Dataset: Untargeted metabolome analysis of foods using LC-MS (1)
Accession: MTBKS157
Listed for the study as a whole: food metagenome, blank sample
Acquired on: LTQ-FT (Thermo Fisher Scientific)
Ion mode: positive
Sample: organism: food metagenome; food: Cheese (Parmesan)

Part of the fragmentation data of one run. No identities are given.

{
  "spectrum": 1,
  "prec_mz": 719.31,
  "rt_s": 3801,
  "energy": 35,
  "data": {"550.60": 7, "591.79": 7, "601.88": 5, "644.07": 7, "692.99": 7, "694.38": 9, "695.11": 7, "696.88": 11, "698.35": 12, "701.06": 7, "705.34": 22, "706.17": 8, "707.34": 100, "709.16": 59, "710.07": 14}
}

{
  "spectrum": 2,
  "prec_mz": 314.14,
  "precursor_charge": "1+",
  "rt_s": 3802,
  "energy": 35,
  "data": {"120.06": 2, "166.07": 14, "268.09": 100, "296.00": 54}
}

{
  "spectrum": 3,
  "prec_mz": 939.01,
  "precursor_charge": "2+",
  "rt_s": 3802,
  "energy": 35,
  "data": {"496.42": 7, "583.39": 27, "682.45": 9, "707.40": 7, "725.33": 22, "742.18": 22, "791.45": 13, "831.00": 10, "838.58": 12, "839.90": 15, "840.63": 9, "875.00": 8, "880.62": 28, "889.43": 100, "890.12": 30, "900.45": 7, "908.55": 50, "917.13": 8, "921.38": 40, "969.53": 26, "970.68": 8, "1007.54": 10, "1039.58": 19, "1152.57": 33, "1153.60": 8, "1195.69": 11, "1253.52": 12, "1294.70": 34, "1295.76": 15, "1381.66": 29, "1382.72": 7, "1422.74": 7, "1482.71": 43, "1483.73": 11, "1581.81": 11, "1865.27": 20}
}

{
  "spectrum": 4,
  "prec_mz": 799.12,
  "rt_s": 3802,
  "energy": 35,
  "data": {"405.81": 55, "745.22": 55, "765.40": 63, "779.16": 61, "781.82": 100, "783.51": 93, "784.64": 80, "785.33": 78}
}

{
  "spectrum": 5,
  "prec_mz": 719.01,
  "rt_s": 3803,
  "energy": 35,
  "data": {"405.99": 14, "675.86": 7, "681.15": 7, "684.13": 7, "685.81": 10, "697.86": 7, "704.44": 16, "705.65": 25, "706.72": 34, "707.50": 89, "708.59": 8, "709.23": 100, "710.02": 11}
}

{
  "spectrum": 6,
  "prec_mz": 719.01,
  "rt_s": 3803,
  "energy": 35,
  "data": {"405.84": 14, "619.22": 8, "664.91": 6, "696.25": 10, "701.86": 13, "704.26": 16, "705.38": 26, "705.98": 11, "707.36": 100, "708.20": 15, "709.16": 59, "710.00": 10}
}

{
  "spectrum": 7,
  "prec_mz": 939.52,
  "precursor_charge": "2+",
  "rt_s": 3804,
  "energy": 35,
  "data": {"395.30": 8, "496.36": 9, "583.40": 27, "624.50": 6, "682.48": 14, "707.45": 12, "725.40": 14, "742.05": 19, "791.54": 6, "831.27": 15, "838.47": 8, "839.97": 26, "880.49": 36, "881.19": 6, "889.50": 100, "908.52": 33, "909.67": 7, "921.48": 23, "969.58": 19, "977.56": 6, "1039.54": 15, "1078.61": 6, "1152.60": 44, "1195.59": 13, "1253.68": 14, "1294.66": 31, "1295.72": 8, "1381.66": 28, "1382.78": 7, "1464.78": 8, "1480.60": 7, "1482.05": 7, "1482.75": 33, "1483.71": 10, "1581.73": 7, "1739.30": 9}
}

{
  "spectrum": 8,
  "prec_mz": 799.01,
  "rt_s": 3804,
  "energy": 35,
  "data": {"713.46": 54, "766.95": 53, "769.07": 100, "771.32": 73, "774.11": 47, "778.40": 91, "779.38": 96, "781.37": 52, "783.43": 83, "784.22": 68, "785.25": 83, "786.75": 50, "787.96": 66}
}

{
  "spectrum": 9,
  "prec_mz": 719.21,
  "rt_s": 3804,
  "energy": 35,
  "data": {"405.88": 11, "550.49": 12, "672.02": 6, "681.15": 6, "691.78": 15, "692.88": 6, "694.59": 9, "696.80": 6, "698.41": 7, "705.00": 37, "706.22": 12, "707.40": 100, "708.34": 26, "709.26": 76, "710.27": 6}
}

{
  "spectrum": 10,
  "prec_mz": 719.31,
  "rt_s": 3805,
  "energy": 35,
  "data": {"406.15": 10, "522.21": 6, "643.97": 7, "689.97": 6, "694.25": 7, "696.20": 12, "704.21": 8, "705.37": 18, "707.43": 100, "708.37": 11, "709.28": 52, "710.13": 14}
}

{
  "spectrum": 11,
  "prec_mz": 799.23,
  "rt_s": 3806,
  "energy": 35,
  "data": {"406.02": 47, "713.53": 51, "762.94": 38, "769.57": 86, "778.89": 54, "779.61": 100, "781.05": 99, "781.85": 55, "783.60": 54, "784.71": 68, "786.35": 69, "788.19": 36}
}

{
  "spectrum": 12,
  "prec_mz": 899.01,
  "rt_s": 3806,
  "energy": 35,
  "data": {"738.95": 22, "810.51": 100, "811.53": 36, "821.36": 20, "864.49": 62, "869.54": 35, "872.06": 21, "880.89": 29, "881.65": 49, "882.94": 48}
}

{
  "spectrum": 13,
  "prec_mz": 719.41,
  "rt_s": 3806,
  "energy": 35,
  "data": {"405.80": 11, "644.80": 11, "676.34": 14, "683.84": 24, "690.49": 12, "705.44": 32, "707.28": 100, "708.39": 16, "709.29": 73}
}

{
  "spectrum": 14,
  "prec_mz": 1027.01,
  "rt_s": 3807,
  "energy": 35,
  "data": {"810.51": 57, "811.54": 37, "835.41": 42, "924.01": 54, "931.98": 44, "945.43": 33, "951.83": 56, "960.79": 59, "962.77": 39, "971.66": 32, "978.61": 41, "985.39": 53, "992.52": 38, "994.76": 31, "1001.29": 54, "1002.04": 89, "1003.51": 42, "1006.28": 75, "1008.82": 100, "1011.63": 39}
}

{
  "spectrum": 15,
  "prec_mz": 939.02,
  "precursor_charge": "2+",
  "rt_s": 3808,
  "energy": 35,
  "data": {"478.29": 9, "496.33": 14, "583.34": 30, "624.35": 9, "682.53": 9, "707.46": 12, "725.56": 25, "732.95": 8, "741.91": 30, "791.64": 11, "830.99": 13, "838.46": 11, "839.95": 32, "870.60": 12, "880.51": 26, "889.48": 100, "908.65": 62, "916.22": 6, "921.39": 28, "969.59": 40, "1007.71": 9, "1039.48": 22, "1152.65": 53, "1195.60": 12, "1235.75": 10, "1251.58": 11, "1253.71": 25, "1276.60": 8, "1294.73": 45, "1363.70": 11, "1381.71": 40, "1422.66": 14, "1464.71": 20, "1480.73": 8, "1482.71": 48, "1581.75": 11}
}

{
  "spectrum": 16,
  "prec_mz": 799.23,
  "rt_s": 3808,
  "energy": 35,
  "data": {"405.96": 37, "768.98": 48, "771.51": 39, "774.74": 33, "778.78": 44, "779.55": 34, "781.73": 100, "785.35": 37, "788.55": 76}
}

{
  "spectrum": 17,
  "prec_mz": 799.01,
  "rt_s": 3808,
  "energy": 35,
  "data": {"405.97": 36, "713.69": 30, "739.15": 26, "768.76": 51, "779.01": 26, "781.45": 100, "785.08": 35}
}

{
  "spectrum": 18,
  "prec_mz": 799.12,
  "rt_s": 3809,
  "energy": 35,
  "data": {"759.95": 65, "768.64": 63, "769.49": 58, "771.25": 82, "778.99": 95, "779.61": 60, "781.49": 50, "783.51": 72, "785.12": 97, "788.57": 100}
}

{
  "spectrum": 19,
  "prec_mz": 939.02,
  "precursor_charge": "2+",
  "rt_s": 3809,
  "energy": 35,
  "data": {"395.45": 7, "496.32": 9, "583.45": 31, "682.43": 9, "707.49": 16, "725.56": 29, "741.95": 18, "781.39": 11, "791.45": 7, "838.57": 19, "839.98": 26, "871.93": 9, "880.56": 37, "889.48": 100, "900.38": 9, "907.98": 11, "908.62": 63, "917.07": 12, "921.34": 51, "951.27": 9, "969.52": 50, "977.53": 8, "1034.60": 11, "1039.52": 29, "1068.74": 7, "1152.70": 56, "1195.80": 14, "1253.18": 10, "1253.93": 11, "1294.74": 55, "1381.77": 42, "1422.67": 13, "1464.68": 13, "1480.75": 9, "1482.85": 59, "1581.83": 11}
}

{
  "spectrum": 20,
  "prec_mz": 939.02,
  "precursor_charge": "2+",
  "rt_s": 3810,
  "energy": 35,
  "data": {"496.38": 8, "583.46": 21, "584.47": 5, "682.41": 7, "707.55": 7, "725.53": 15, "742.23": 18, "791.76": 12, "831.20": 5, "838.52": 5, "840.12": 21, "880.77": 27, "889.70": 100, "908.54": 31, "909.60": 10, "917.06": 5, "921.40": 15, "922.11": 13, "969.55": 15, "970.67": 6, "1007.54": 5, "1039.50": 10, "1152.65": 22, "1153.61": 11, "1195.59": 9, "1253.68": 10, "1254.68": 5, "1294.69": 19, "1295.81": 14, "1381.69": 17, "1382.67": 13, "1464.72": 6, "1482.61": 30, "1483.77": 16, "1581.67": 7, "1875.81": 6}
}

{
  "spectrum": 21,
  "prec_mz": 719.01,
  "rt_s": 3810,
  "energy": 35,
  "data": {"405.82": 7, "572.95": 5, "668.37": 6, "681.37": 5, "694.85": 12, "703.64": 9, "704.62": 7, "705.39": 8, "707.34": 100, "708.66": 24, "709.44": 52}
}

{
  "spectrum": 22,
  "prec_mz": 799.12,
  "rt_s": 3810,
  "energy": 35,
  "data": {"406.02": 59, "713.63": 51, "755.74": 45, "767.68": 59, "768.88": 100, "771.40": 66, "779.33": 49, "781.14": 41, "783.71": 99, "788.22": 47}
}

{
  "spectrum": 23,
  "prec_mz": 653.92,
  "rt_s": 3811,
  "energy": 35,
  "data": {"405.90": 58, "451.43": 25, "550.54": 63, "604.66": 24, "616.42": 25, "623.43": 37, "633.99": 42, "635.01": 47, "635.75": 94, "636.63": 81, "638.43": 100, "642.44": 40, "643.38": 67, "644.11": 52, "644.92": 32}
}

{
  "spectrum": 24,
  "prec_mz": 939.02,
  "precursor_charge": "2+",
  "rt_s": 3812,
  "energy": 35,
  "data": {"395.27": 10, "496.30": 11, "583.40": 35, "624.11": 7, "682.46": 14, "707.65": 11, "725.54": 23, "741.91": 30, "791.68": 11, "831.12": 13, "838.62": 6, "839.91": 26, "870.58": 6, "880.49": 32, "889.42": 100, "892.55": 6, "908.60": 57, "921.41": 31, "969.59": 36, "977.71": 13, "1028.61": 6, "1039.40": 17, "1040.09": 9, "1061.09": 7, "1152.61": 52, "1195.68": 16, "1251.70": 7, "1253.70": 16, "1294.61": 44, "1363.78": 10, "1381.66": 43, "1436.78": 7, "1464.66": 10, "1482.75": 52, "1581.80": 7, "1788.50": 18}
}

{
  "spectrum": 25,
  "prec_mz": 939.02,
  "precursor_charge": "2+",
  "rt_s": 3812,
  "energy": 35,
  "data": {"496.30": 7, "583.51": 18, "682.51": 9, "707.45": 6, "725.48": 15, "742.20": 26, "791.91": 11, "824.86": 9, "831.40": 6, "838.51": 9, "839.63": 7, "840.39": 23, "872.68": 6, "880.77": 27, "889.81": 100, "908.49": 21, "909.58": 11, "912.58": 7, "921.64": 16, "922.42": 10, "969.48": 17, "970.46": 6, "1039.61": 12, "1040.67": 6, "1152.56": 18, "1153.79": 11, "1195.70": 7, "1253.64": 7, "1254.65": 6, "1294.63": 20, "1295.74": 21, "1381.68": 15, "1382.73": 18, "1482.82": 27, "1483.78": 21, "1582.75": 6}
}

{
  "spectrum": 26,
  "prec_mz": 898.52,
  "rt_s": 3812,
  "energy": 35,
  "data": {"805.35": 72, "806.61": 79, "810.63": 100, "811.63": 72, "821.44": 59, "845.53": 61, "857.77": 62, "862.74": 61, "864.77": 76, "869.82": 77, "876.50": 64, "885.03": 78}
}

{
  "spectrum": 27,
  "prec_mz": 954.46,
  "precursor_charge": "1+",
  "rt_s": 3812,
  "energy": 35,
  "data": {"296.13": 7, "392.13": 6, "395.17": 8, "466.23": 38, "489.17": 58, "559.45": 5, "560.43": 17, "562.68": 17, "563.36": 5, "598.58": 5, "681.64": 25, "692.38": 14, "698.72": 8, "710.14": 100, "710.86": 6, "771.76": 3, "798.54": 10, "805.92": 10, "839.66": 6, "840.33": 7, "858.52": 14, "873.81": 11, "889.79": 3, "891.98": 4, "899.93": 20, "904.11": 4, "904.78": 4, "906.04": 10, "906.72": 29, "914.11": 15, "917.54": 4, "930.35": 9, "933.31": 13, "936.67": 31, "937.67": 17, "940.31": 9}
}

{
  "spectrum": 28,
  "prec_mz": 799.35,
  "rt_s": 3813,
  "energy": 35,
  "data": {"405.94": 44, "695.33": 43, "713.65": 62, "739.23": 58, "759.97": 47, "769.01": 63, "774.03": 45, "778.73": 84, "779.58": 50, "781.55": 86, "782.62": 44, "783.52": 100, "784.68": 66}
}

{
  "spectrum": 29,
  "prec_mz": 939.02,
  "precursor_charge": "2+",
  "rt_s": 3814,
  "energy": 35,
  "data": {"496.41": 9, "583.39": 31, "584.49": 10, "682.42": 11, "725.52": 12, "742.04": 13, "742.65": 17, "791.79": 14, "838.55": 12, "839.66": 8, "840.40": 18, "870.53": 10, "875.45": 9, "881.01": 36, "889.87": 100, "908.46": 27, "909.53": 19, "916.39": 12, "921.91": 35, "969.46": 13, "970.49": 18, "1039.38": 19, "1040.58": 11, "1152.71": 25, "1153.66": 17, "1195.51": 10, "1196.53": 9, "1253.65": 9, "1254.78": 10, "1294.64": 17, "1295.69": 20, "1381.55": 12, "1382.71": 19, "1465.79": 9, "1482.79": 16, "1483.78": 34}
}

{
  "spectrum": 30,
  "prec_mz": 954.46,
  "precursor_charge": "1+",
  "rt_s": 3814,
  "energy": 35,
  "data": {"273.02": 3, "296.06": 3, "392.66": 1, "395.00": 4, "466.12": 42, "471.68": 2, "489.27": 100, "512.59": 2, "534.32": 1, "560.33": 29, "563.29": 18, "659.27": 10, "681.65": 12, "686.45": 3, "709.83": 14, "710.44": 56, "742.62": 3, "807.20": 1, "811.34": 5, "831.15": 2, "858.62": 4, "878.94": 2, "880.21": 6, "910.41": 12, "922.04": 11, "930.59": 12, "936.27": 3, "939.25": 9}
}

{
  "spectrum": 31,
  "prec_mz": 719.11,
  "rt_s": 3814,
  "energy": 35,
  "data": {"405.89": 15, "644.16": 12, "659.74": 8, "682.57": 12, "683.74": 13, "684.50": 9, "692.14": 19, "693.78": 8, "694.88": 10, "700.66": 15, "704.02": 15, "705.04": 37, "705.89": 38, "707.41": 100, "709.25": 51}
}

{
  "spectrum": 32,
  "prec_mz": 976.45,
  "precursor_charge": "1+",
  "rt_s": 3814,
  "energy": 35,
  "data": {"511.32": 12, "582.36": 4, "681.39": 5, "704.45": 24, "705.57": 2, "732.46": 12, "750.45": 10, "751.58": 2, "785.57": 4, "801.39": 4, "803.86": 2, "810.54": 6, "819.21": 1, "828.51": 5, "829.47": 11, "830.56": 2, "838.64": 3, "842.96": 2, "847.48": 100, "848.52": 17, "857.68": 2, "893.61": 1, "899.59": 1, "910.39": 2, "914.58": 2, "926.05": 2, "930.53": 5, "932.56": 2, "934.01": 4, "940.36": 2, "957.82": 2, "958.55": 21, "959.80": 3, "962.42": 3, "964.46": 2, "965.62": 3}
}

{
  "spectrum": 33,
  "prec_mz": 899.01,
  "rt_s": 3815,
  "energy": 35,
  "data": {"405.94": 27, "810.53": 100, "811.54": 77, "835.58": 31, "851.75": 27, "860.31": 24, "864.78": 64, "874.65": 25, "881.18": 28, "882.72": 95}
}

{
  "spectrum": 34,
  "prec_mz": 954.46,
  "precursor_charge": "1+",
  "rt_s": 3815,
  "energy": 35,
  "data": {"296.15": 11, "356.29": 4, "392.20": 3, "395.08": 12, "415.24": 3, "466.11": 39, "485.17": 2, "489.30": 86, "541.88": 1, "542.48": 4, "560.29": 37, "563.17": 16, "567.09": 1, "659.33": 15, "664.61": 2, "682.02": 26, "685.25": 1, "710.20": 100, "806.43": 2, "807.80": 2, "831.24": 4, "834.65": 3, "847.87": 2, "871.75": 2, "899.75": 1, "916.76": 2, "922.72": 1, "931.40": 4, "932.14": 6, "936.75": 3, "940.00": 1, "946.07": 1}
}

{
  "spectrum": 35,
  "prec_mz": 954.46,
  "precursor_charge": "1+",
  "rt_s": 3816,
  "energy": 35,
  "data": {"289.20": 3, "374.16": 3, "395.22": 9, "396.31": 4, "466.24": 39, "467.21": 30, "489.33": 48, "490.32": 28, "491.40": 3, "560.48": 13, "561.59": 11, "563.38": 20, "564.38": 11, "640.39": 7, "659.48": 3, "660.51": 10, "682.21": 4, "683.11": 15, "710.29": 81, "711.36": 100, "716.02": 8, "744.22": 6, "761.81": 5, "791.96": 4, "829.34": 3, "833.02": 3, "845.37": 6, "848.62": 4, "849.26": 11, "907.12": 12, "908.69": 22, "912.72": 3, "921.51": 6, "927.91": 3, "936.49": 6, "945.99": 7}
}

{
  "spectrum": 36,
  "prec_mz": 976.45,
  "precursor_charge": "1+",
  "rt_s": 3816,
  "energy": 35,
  "data": {"382.10": 2, "511.31": 15, "582.50": 4, "681.52": 5, "704.47": 19, "705.46": 3, "732.43": 8, "750.41": 12, "751.53": 2, "785.50": 3, "801.48": 3, "810.66": 2, "828.50": 6, "829.49": 10, "830.35": 1, "838.51": 4, "845.90": 1, "847.50": 100, "848.65": 9, "864.46": 2, "874.48": 2, "910.21": 1, "927.27": 2, "930.53": 5, "931.71": 2, "932.78": 4, "940.39": 3, "945.55": 2, "946.46": 1, "947.07": 1, "956.90": 2, "958.58": 22, "959.62": 3, "965.33": 1}
}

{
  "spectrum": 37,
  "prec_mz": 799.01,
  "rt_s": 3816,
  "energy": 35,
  "data": {"405.88": 55, "745.99": 50, "768.88": 98, "779.52": 100, "781.45": 76, "783.37": 58, "784.92": 97, "786.54": 41, "788.55": 68}
}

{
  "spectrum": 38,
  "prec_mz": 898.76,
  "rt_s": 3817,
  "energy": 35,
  "data": {"756.26": 35, "770.15": 37, "810.73": 100, "811.53": 43, "858.59": 34, "859.90": 46, "864.98": 37, "869.23": 50, "870.09": 44, "881.59": 63}
}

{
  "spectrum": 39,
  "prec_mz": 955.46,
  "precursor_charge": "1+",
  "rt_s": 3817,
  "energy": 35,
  "data": {"296.06": 7, "394.99": 10, "466.36": 29, "467.29": 31, "480.38": 7, "489.44": 34, "490.36": 16, "560.17": 7, "561.68": 11, "563.15": 7, "564.24": 22, "659.41": 14, "682.53": 8, "689.68": 10, "697.34": 12, "710.05": 57, "711.25": 100, "716.19": 7, "768.65": 7, "772.47": 7, "788.63": 11, "842.98": 7, "858.38": 7, "871.43": 8, "890.38": 9, "895.30": 16, "897.85": 11, "905.72": 13, "906.96": 10, "907.98": 9, "913.58": 25, "921.55": 7, "928.98": 14, "936.64": 12, "942.23": 15, "943.41": 33}
}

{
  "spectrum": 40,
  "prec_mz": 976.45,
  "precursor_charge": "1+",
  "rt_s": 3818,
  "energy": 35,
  "data": {"382.39": 2, "453.47": 1, "511.32": 13, "512.28": 1, "582.44": 5, "602.42": 1, "603.35": 1, "681.56": 6, "688.49": 1, "704.45": 21, "705.50": 1, "732.35": 13, "750.40": 9, "751.55": 1, "785.59": 5, "786.65": 1, "801.65": 3, "810.47": 3, "828.60": 5, "829.55": 12, "838.64": 2, "847.54": 100, "848.63": 10, "863.94": 1, "923.96": 2, "930.57": 4, "931.64": 1, "932.66": 3, "940.12": 2, "940.74": 1, "953.33": 2, "958.50": 24, "959.57": 5}
}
